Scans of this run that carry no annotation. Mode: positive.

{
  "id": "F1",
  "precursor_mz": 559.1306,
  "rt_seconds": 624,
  "peak_list": [[129.135, 30], [175.129, 22], [223.064, 29], [234.981, 30], [284.847, 25], [298.082, 21], [301.059, 23], [314.879, 21], [332.086, 40], [352.904, 27], [353.260, 25], [357.041, 29], [371.097, 29], [372.102, 24], [373.099, 87], [374.093, 45], [443.224, 23], [446.735, 30], [499.186, 24], [528.959, 22], [529.524, 42], [559.133, 1000]]
}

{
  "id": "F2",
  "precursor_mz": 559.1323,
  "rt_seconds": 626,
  "peak_list": [[80.948, 30], [90.977, 17], [126.135, 17], [158.015, 14], [171.081, 20], [223.062, 25], [225.065, 23], [228.032, 14], [299.056, 31], [300.053, 23], [300.090, 15], [301.064, 26], [302.313, 14], [304.057, 18], [345.016, 14], [352.915, 14], [371.094, 15], [373.098, 28], [375.095, 15], [487.151, 17], [556.563, 17], [559.132, 1000]]
}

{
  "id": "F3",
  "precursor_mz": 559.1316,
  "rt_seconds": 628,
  "peak_list": [[114.030, 41], [134.049, 28], [204.128, 21], [225.047, 24], [226.035, 41], [226.064, 32], [227.058, 21], [286.004, 23], [288.922, 24], [293.796, 28], [301.065, 37], [357.067, 33], [372.103, 22], [373.098, 122], [378.007, 23], [388.939, 23], [392.058, 23], [422.005, 28], [462.186, 30], [549.894, 31], [557.291, 21], [559.132, 1000]]
}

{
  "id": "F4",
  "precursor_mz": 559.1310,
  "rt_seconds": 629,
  "peak_list": [[111.106, 41], [161.136, 42], [162.045, 28], [165.126, 33], [173.072, 38], [190.026, 42], [207.004, 38], [223.059, 33], [225.068, 57], [248.196, 35], [262.976, 30], [270.134, 28], [282.925, 31], [314.093, 39], [332.894, 28], [371.102, 47], [373.098, 145], [391.989, 30], [461.227, 36], [543.852, 31], [556.544, 71], [559.131, 1000]]
}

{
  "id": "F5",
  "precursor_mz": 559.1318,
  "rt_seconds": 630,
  "peak_list": [[149.095, 36], [210.912, 42], [223.055, 33], [224.069, 41], [226.045, 39], [274.037, 36], [286.010, 38], [287.005, 41], [311.203, 33], [355.061, 51], [360.018, 38], [370.220, 33], [372.097, 59], [373.096, 44], [417.222, 33], [423.051, 45], [443.068, 33], [450.925, 65], [495.038, 48], [495.579, 35], [520.962, 56], [559.129, 1000]]
}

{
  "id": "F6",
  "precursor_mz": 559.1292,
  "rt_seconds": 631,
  "peak_list": [[80.948, 42], [184.076, 53], [212.075, 44], [225.044, 51], [225.109, 40], [226.043, 61], [226.063, 42], [227.040, 53], [228.038, 57], [251.206, 78], [286.017, 51], [288.009, 57], [320.909, 44], [391.747, 51], [415.782, 82], [436.181, 53], [444.275, 47], [448.261, 42], [490.377, 53], [556.571, 47], [557.263, 42], [559.131, 1000]]
}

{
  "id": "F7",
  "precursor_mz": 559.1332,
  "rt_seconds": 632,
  "peak_list": [[101.069, 64], [107.002, 59], [158.973, 123], [161.001, 54], [178.978, 57], [193.054, 57], [196.971, 88], [227.037, 59], [299.093, 54], [322.091, 84], [339.986, 59], [361.138, 79], [371.265, 66], [372.053, 57], [372.100, 57], [373.100, 66], [418.303, 69], [421.083, 57], [441.241, 81], [513.286, 61], [556.531, 57], [559.131, 1000]]
}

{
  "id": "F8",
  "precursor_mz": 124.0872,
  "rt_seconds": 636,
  "peak_list": [[123.060, 69], [123.091, 177], [124.038, 437], [124.087, 1000]]
}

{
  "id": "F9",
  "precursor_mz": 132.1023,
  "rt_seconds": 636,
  "peak_list": [[86.096, 1000], [87.096, 116], [115.959, 37], [132.104, 902]]
}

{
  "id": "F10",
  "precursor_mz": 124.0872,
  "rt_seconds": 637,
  "peak_list": [[123.091, 217], [124.040, 245], [124.087, 1000]]
}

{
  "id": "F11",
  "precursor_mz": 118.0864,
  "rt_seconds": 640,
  "peak_list": [[94.947, 105], [96.165, 50], [113.654, 134], [118.088, 1000]]
}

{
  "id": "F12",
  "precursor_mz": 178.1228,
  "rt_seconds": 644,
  "peak_list": [[95.085, 117], [119.051, 147], [149.079, 97], [160.024, 47], [178.125, 1000]]
}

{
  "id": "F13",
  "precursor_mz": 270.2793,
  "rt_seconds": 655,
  "peak_list": [[254.102, 78], [270.278, 1000]]
}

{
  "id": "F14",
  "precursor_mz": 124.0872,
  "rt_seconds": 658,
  "peak_list": [[84.058, 38], [124.088, 1000]]
}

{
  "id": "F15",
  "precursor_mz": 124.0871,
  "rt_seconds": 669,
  "peak_list": [[83.061, 54], [124.086, 1000]]
}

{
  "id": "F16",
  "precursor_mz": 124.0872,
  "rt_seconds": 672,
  "peak_list": [[84.043, 44], [124.087, 1000]]
}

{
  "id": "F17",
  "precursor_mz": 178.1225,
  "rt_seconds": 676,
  "peak_list": [[159.939, 117], [178.122, 1000]]
}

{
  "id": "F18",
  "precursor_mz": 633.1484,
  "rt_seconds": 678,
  "peak_list": [[154.971, 11], [167.057, 18], [169.056, 12], [223.066, 37], [225.040, 13], [227.050, 16], [274.090, 13], [283.820, 12], [285.006, 11], [292.885, 19], [299.081, 21], [312.157, 12], [327.229, 13], [357.067, 35], [371.107, 31], [372.103, 23], [373.097, 55], [374.103, 39], [622.511, 16], [631.440, 29], [631.530, 18], [633.150, 1000]]
}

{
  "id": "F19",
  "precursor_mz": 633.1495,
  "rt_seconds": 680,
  "peak_list": [[223.065, 22], [224.069, 16], [225.044, 17], [227.034, 11], [267.001, 10], [285.006, 14], [297.064, 11], [298.078, 12], [299.062, 15], [301.057, 16], [355.068, 32], [356.070, 24], [357.067, 31], [358.067, 10], [361.031, 12], [371.091, 19], [372.093, 39], [373.099, 85], [374.098, 13], [431.080, 10], [447.127, 15], [633.150, 1000]]
}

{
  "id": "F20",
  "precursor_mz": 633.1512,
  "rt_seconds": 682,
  "peak_list": [[168.058, 14], [224.063, 13], [225.047, 27], [227.041, 15], [285.022, 13], [299.062, 13], [299.079, 12], [300.064, 12], [301.054, 22], [328.243, 12], [356.075, 27], [358.988, 11], [371.101, 14], [372.108, 34], [373.100, 42], [374.101, 24], [447.115, 30], [551.735, 11], [616.486, 14], [617.548, 13], [631.432, 16], [633.149, 1000]]
}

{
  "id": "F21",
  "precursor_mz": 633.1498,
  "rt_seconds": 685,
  "peak_list": [[133.064, 48], [168.051, 34], [184.072, 40], [199.155, 34], [218.919, 34], [223.060, 32], [225.038, 28], [226.059, 27], [258.164, 64], [287.010, 38], [299.059, 35], [301.061, 27], [355.309, 47], [372.086, 28], [373.083, 38], [424.324, 34], [446.727, 43], [447.118, 59], [568.330, 31], [630.560, 30], [631.524, 43], [633.150, 1000]]
}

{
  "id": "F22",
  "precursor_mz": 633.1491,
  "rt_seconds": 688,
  "peak_list": [[158.969, 44], [192.179, 52], [207.038, 35], [209.013, 40], [223.069, 115], [224.001, 64], [225.045, 51], [228.048, 47], [234.156, 37], [244.082, 47], [289.005, 42], [297.075, 34], [299.067, 42], [307.261, 54], [336.166, 40], [372.086, 35], [381.751, 49], [423.783, 45], [444.873, 49], [598.894, 39], [631.449, 79], [633.152, 1000]]
}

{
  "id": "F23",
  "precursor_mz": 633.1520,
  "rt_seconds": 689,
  "peak_list": [[81.031, 100], [137.131, 53], [165.087, 53], [206.128, 59], [224.062, 51], [226.878, 53], [227.045, 65], [253.024, 49], [273.174, 51], [279.230, 86], [315.210, 57], [329.289, 55], [355.069, 49], [358.293, 47], [375.093, 47], [478.329, 49], [517.986, 73], [617.555, 71], [618.291, 67], [629.516, 47], [631.441, 53], [633.149, 1000]]
}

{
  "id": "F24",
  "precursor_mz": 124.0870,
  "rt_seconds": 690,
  "peak_list": [[116.969, 14], [124.087, 1000]]
}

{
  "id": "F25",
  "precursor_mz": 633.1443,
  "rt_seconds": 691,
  "peak_list": [[129.070, 52], [164.924, 66], [226.956, 87], [235.854, 72], [243.943, 52], [285.006, 75], [333.169, 64], [351.278, 58], [354.079, 84], [359.020, 64], [371.103, 78], [373.117, 61], [409.170, 72], [415.374, 75], [447.093, 75], [495.247, 61], [615.572, 61], [630.238, 61], [630.461, 81], [631.423, 55], [631.515, 69], [633.152, 1000]]
}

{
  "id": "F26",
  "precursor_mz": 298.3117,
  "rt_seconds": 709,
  "peak_list": [[162.996, 57], [165.090, 42], [175.036, 29], [182.892, 17], [184.885, 115], [234.905, 25], [250.880, 25], [252.865, 34], [253.880, 33], [262.224, 31], [270.989, 39], [282.277, 29], [298.314, 1000]]
}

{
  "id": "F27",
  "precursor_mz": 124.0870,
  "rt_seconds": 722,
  "peak_list": [[78.032, 25], [124.088, 1000]]
}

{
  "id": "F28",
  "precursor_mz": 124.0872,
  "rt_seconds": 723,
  "peak_list": [[122.859, 13], [123.092, 109], [124.040, 140], [124.087, 1000]]
}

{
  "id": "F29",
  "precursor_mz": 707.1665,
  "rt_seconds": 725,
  "peak_list": [[184.071, 36], [223.065, 27], [224.065, 19], [225.044, 14], [286.010, 15], [299.069, 34], [300.058, 13], [301.064, 19], [357.069, 18], [359.026, 24], [371.102, 30], [372.113, 24], [373.098, 36], [374.104, 19], [446.127, 16], [447.126, 13], [563.506, 53], [564.498, 16], [704.514, 23], [704.594, 16], [705.524, 14], [707.168, 1000]]
}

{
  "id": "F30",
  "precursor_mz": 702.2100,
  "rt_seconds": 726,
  "peak_list": [[223.064, 682], [225.050, 186], [226.044, 198], [285.011, 347], [297.083, 244], [299.060, 893], [301.060, 198], [341.017, 236], [355.070, 958], [356.072, 318], [357.067, 252], [359.026, 529], [360.033, 236], [371.106, 930], [372.097, 409], [373.076, 178], [373.097, 194], [429.091, 215], [445.122, 1000], [563.504, 277], [699.455, 174], [702.208, 203]]
}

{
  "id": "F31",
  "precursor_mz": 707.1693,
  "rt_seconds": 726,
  "peak_list": [[223.061, 15], [267.011, 11], [281.047, 11], [286.006, 20], [299.068, 15], [301.063, 13], [316.245, 11], [355.071, 21], [356.083, 15], [371.106, 29], [372.104, 11], [373.095, 34], [429.781, 10], [430.088, 15], [445.113, 12], [446.105, 11], [447.121, 26], [563.502, 44], [564.507, 10], [704.542, 15], [705.529, 21], [707.169, 1000]]
}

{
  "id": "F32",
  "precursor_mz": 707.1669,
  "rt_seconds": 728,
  "peak_list": [[126.057, 13], [167.055, 16], [184.073, 24], [225.046, 27], [239.237, 14], [283.031, 23], [285.013, 20], [302.061, 17], [357.072, 28], [371.099, 18], [372.101, 16], [373.106, 14], [446.129, 13], [447.123, 33], [505.681, 13], [535.475, 15], [563.497, 47], [564.513, 16], [669.171, 14], [704.561, 30], [705.543, 28], [707.169, 1000]]
}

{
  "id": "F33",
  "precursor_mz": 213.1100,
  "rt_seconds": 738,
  "peak_list": [[153.103, 645], [172.099, 1000]]
}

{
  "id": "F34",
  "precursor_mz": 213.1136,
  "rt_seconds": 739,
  "peak_list": [[98.096, 92], [130.088, 65], [142.996, 92], [147.008, 92], [213.113, 1000]]
}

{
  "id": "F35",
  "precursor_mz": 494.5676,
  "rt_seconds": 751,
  "peak_list": [[158.962, 51], [159.968, 59], [190.904, 53], [195.098, 82], [226.955, 77], [242.269, 74], [270.319, 61], [284.789, 80], [302.821, 120], [312.831, 56], [320.873, 59], [351.208, 66], [354.085, 72], [382.311, 80], [414.032, 48], [435.131, 82], [472.025, 77], [473.079, 64], [475.384, 59], [489.800, 56], [492.545, 59], [494.566, 1000]]
}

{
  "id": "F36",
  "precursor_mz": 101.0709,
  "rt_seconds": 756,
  "peak_list": [[98.009, 74], [101.072, 1000]]
}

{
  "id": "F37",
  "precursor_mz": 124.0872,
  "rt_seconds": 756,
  "peak_list": [[84.056, 9], [124.087, 1000]]
}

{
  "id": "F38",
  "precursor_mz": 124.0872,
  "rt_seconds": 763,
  "peak_list": [[84.057, 8], [124.087, 1000]]
}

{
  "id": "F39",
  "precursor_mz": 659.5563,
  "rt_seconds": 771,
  "peak_list": [[211.947, 41], [226.951, 52], [260.912, 43], [285.818, 52], [289.207, 37], [303.179, 54], [308.236, 47], [308.992, 49], [381.294, 43], [439.220, 52], [488.771, 43], [498.999, 80], [550.753, 44], [557.404, 49], [616.657, 44], [647.361, 40], [655.950, 38], [656.432, 49], [656.536, 113], [657.539, 521], [657.787, 40], [659.558, 1000]]
}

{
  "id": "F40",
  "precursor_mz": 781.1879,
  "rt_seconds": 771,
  "peak_list": [[146.983, 161], [179.106, 59], [184.074, 368], [184.889, 65], [223.065, 74], [287.002, 53], [305.202, 78], [375.945, 59], [522.370, 106], [532.349, 84], [613.511, 68], [614.506, 55], [741.479, 74], [741.996, 90], [747.339, 61], [766.909, 80], [778.475, 70], [778.758, 80], [779.385, 70], [779.483, 57], [779.520, 94], [781.184, 1000]]
}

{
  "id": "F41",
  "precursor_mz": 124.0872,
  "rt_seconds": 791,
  "peak_list": [[100.949, 12], [124.086, 1000]]
}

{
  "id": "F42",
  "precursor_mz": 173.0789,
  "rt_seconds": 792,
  "peak_list": [[82.067, 54], [103.049, 56], [130.058, 120], [155.062, 61], [173.076, 1000]]
}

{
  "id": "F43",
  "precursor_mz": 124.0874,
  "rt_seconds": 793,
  "peak_list": [[107.060, 16], [124.087, 1000]]
}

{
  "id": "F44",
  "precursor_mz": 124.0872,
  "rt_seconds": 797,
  "peak_list": [[83.055, 19], [124.087, 1000]]
}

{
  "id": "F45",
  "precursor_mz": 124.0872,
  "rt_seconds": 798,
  "peak_list": [[107.063, 18], [124.088, 1000]]
}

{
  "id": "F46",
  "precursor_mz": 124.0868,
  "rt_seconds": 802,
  "peak_list": [[123.090, 218], [123.965, 23], [124.088, 1000]]
}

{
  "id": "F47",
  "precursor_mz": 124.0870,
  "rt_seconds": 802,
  "peak_list": [[83.060, 33], [124.087, 1000]]
}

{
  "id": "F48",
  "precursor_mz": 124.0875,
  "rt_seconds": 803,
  "peak_list": [[123.092, 124], [124.088, 1000]]
}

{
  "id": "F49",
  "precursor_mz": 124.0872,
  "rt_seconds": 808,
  "peak_list": [[83.062, 19], [124.087, 1000]]
}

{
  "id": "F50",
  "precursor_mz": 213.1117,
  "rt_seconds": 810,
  "peak_list": [[155.062, 106], [213.113, 1000]]
}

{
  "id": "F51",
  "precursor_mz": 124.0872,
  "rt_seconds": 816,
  "peak_list": [[82.066, 18], [124.086, 1000]]
}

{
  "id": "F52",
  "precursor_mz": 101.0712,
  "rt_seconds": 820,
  "peak_list": [[100.075, 160], [101.071, 1000]]
}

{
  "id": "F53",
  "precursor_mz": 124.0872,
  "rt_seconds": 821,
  "peak_list": [[82.064, 23], [124.087, 1000]]
}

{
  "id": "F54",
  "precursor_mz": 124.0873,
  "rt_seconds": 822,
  "peak_list": [[107.062, 16], [124.089, 1000]]
}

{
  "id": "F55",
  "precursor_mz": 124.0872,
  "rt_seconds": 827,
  "peak_list": [[108.919, 34], [124.087, 1000]]
}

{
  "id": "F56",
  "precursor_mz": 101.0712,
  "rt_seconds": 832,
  "peak_list": [[83.086, 75], [101.071, 1000]]
}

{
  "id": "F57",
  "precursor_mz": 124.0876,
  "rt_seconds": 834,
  "peak_list": [[123.055, 13], [123.092, 180], [123.963, 23], [124.034, 32], [124.087, 1000]]
}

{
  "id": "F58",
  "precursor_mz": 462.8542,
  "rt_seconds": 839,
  "peak_list": [[90.972, 345], [144.064, 276], [158.018, 230], [158.964, 942], [162.992, 207], [189.018, 299], [190.018, 368], [226.953, 1000], [230.992, 172], [242.287, 264], [260.948, 207], [293.207, 253], [298.969, 195], [311.303, 299], [355.090, 345], [368.874, 437], [390.046, 379], [392.039, 276], [396.996, 253], [398.044, 207], [415.134, 138], [461.180, 184]]
}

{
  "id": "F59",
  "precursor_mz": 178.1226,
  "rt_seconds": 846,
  "peak_list": [[143.962, 55], [161.969, 105], [178.126, 1000]]
}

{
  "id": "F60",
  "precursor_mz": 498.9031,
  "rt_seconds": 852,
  "peak_list": [[90.980, 203], [158.963, 558], [162.056, 97], [162.909, 111], [163.003, 190], [184.894, 142], [226.953, 1000], [252.862, 115], [255.287, 111], [271.314, 142], [294.912, 115], [296.905, 106], [299.952, 133], [332.101, 142], [362.295, 97], [364.985, 97], [397.230, 97], [427.994, 97], [453.332, 97], [456.843, 97], [478.502, 97], [495.573, 208]]
}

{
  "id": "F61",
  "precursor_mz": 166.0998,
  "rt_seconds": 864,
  "peak_list": [[123.096, 117], [124.088, 263], [125.075, 122], [126.075, 99], [147.080, 80], [149.081, 75], [166.099, 1000]]
}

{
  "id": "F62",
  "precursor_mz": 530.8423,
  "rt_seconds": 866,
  "peak_list": [[101.072, 155], [158.964, 311], [199.010, 65], [216.922, 71], [226.951, 1000], [264.927, 84], [287.094, 87], [294.943, 121], [298.970, 93], [305.982, 59], [322.992, 59], [324.891, 81], [325.986, 62], [362.930, 71], [365.989, 81], [367.065, 65], [378.075, 93], [406.953, 102], [421.173, 68], [462.830, 59], [512.992, 71], [513.979, 59]]
}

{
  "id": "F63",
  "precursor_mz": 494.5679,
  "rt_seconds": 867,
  "peak_list": [[90.980, 43], [135.009, 55], [156.021, 34], [158.964, 53], [176.062, 35], [190.084, 38], [216.921, 47], [226.953, 310], [242.283, 40], [288.952, 50], [294.943, 46], [299.022, 40], [326.004, 40], [341.050, 31], [366.007, 47], [428.136, 37], [451.005, 34], [452.006, 34], [475.418, 37], [476.972, 37], [492.543, 52], [494.566, 1000]]
}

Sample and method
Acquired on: maXis
Sample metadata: run type: blank
Project: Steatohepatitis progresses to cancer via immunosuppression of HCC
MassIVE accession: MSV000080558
